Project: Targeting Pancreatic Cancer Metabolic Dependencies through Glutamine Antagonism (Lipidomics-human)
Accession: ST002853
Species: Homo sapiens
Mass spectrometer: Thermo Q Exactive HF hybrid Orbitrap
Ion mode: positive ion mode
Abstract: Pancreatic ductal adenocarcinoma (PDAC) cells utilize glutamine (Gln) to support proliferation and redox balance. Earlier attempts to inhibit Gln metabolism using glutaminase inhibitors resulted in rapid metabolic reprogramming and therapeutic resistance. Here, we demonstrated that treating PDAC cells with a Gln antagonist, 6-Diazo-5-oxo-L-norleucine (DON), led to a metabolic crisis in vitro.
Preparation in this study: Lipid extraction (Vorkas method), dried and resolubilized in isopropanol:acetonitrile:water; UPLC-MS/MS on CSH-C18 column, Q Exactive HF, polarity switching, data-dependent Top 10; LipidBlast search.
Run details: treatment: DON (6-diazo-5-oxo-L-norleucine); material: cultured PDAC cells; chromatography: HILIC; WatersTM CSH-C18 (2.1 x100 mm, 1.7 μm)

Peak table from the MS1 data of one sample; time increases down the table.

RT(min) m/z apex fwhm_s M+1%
9.53 229.1546 2.5e5 14 10
9.53 116.0487 2.2e5 6 -
9.57 182.1250 3.1e5 12 10
9.57 173.0923 2.7e5 12 -
9.59 162.1496 2.7e5 6 -
9.66 203.2231 4.2e6 123 7
9.66 129.1389 5.5e5 42 -
9.66 112.1125 3.0e5 99 -
9.68 139.0180 1.2e6 52 3
9.70 162.1126 4.5e7 15 8
9.72 160.1335 1.7e6 15 6
9.72 97.9919 8.6e5 123 -
9.72 164.9816 2.6e5 31 -
9.75 146.1177 7.1e6 15 7
9.75 162.1491 3.6e5 7 -
9.77 128.9538 3.2e5 20 -
9.77 247.0576 2.5e5 9 -
9.81 162.9845 4.4e5 45 -
9.81 144.1021 3.3e5 13 5
9.90 188.0355 2.4e5 8 -
9.92 203.0528 5.5e6 16 6
9.92 166.0534 1.6e6 15 3
9.97 160.1084 2.6e5 14 4
10.02 104.1075 3.5e5 49 -
10.02 155.1545 2.7e5 28 -
10.04 197.0599 5.3e5 17 9
10.04 124.0873 3.1e5 95 -
10.09 180.0869 2.1e5 18 4
10.14 127.1233 2.6e5 19 -
10.19 213.0985 9.2e5 34 8
10.19 274.0921 2.2e5 12 10
10.21 214.0910 5.5e5 31 5
10.31 156.9842 6.3e5 23 -
10.31 198.0108 3.7e5 21 -
10.33 169.1338 6.9e5 18 5
10.33 183.0866 2.4e5 11 -
10.33 224.2123 2.1e5 49 -
10.38 185.1651 5.1e5 24 6
10.38 239.1392 2.8e5 45 -
10.40 205.0686 1.1e6 11 4
